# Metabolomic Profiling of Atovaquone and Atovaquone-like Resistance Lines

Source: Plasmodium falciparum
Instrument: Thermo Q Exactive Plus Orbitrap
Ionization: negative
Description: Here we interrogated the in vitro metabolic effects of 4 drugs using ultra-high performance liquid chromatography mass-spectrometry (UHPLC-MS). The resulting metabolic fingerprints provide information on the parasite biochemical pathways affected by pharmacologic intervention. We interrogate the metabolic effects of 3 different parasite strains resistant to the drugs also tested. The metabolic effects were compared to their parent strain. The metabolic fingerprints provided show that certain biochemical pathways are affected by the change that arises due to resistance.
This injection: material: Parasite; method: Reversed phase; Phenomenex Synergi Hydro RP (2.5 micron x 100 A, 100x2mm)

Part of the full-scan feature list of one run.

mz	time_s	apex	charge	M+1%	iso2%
551.443	1116	6.6e4	-	-	-
479.313	1116	5.5e4	-	-	-
332.200	1117	1.6e5	1	23	34
296.206	1117	1.4e5	-	-	-
429.325	1117	1.3e5	1	24	-
329.281	1117	1.1e5	-	-	-
269.140	1117	1.0e5	-	-	-
499.412	1117	9.2e4	-	-	-
343.224	1117	8.6e4	-	-	-
638.512	1117	7.2e4	-	-	-
448.326	1117	5.3e4	-	-	-
368.317	1117	5.2e4	-	-	-
568.470	1117	5.0e4	-	-	-
309.182	1117	4.9e4	-	-	-
389.258	1117	4.8e4	-	-	-
594.412	1117	4.8e4	-	-	-
393.349	1117	2.9e5	-	-	-
427.354	1117	1.7e5	1	26	-
636.496	1117	7.5e4	-	-	-
358.204	1117	7.2e4	-	-	-
370.243	1119	4.9e4	-	-	-
300.182	1119	2.6e5	1	19	-
332.164	1119	1.7e5	-	-	-
378.190	1119	1.3e5	-	-	-
346.224	1119	1.2e5	-	-	-
277.192	1119	8.7e4	-	-	-
394.352	1119	7.3e4	-	-	-
336.182	1119	7.1e4	-	-	-
291.172	1119	6.9e4	-	-	-
340.177	1119	6.8e4	-	-	-
254.213	1119	4.8e4	-	-	-
431.322	1119	4.8e4	-	-	-
289.166	1120	6.9e4	-	-	-
285.190	1120	5.8e4	-	-	-
330.980	1120	4.7e4	-	-	-
305.188	1120	4.6e4	-	-	-
537.391	1120	7.6e4	-	-	-
325.213	1121	2.8e5	1	18	-
341.208	1121	2.7e5	-	-	-
481.328	1121	2.6e5	1	26	-
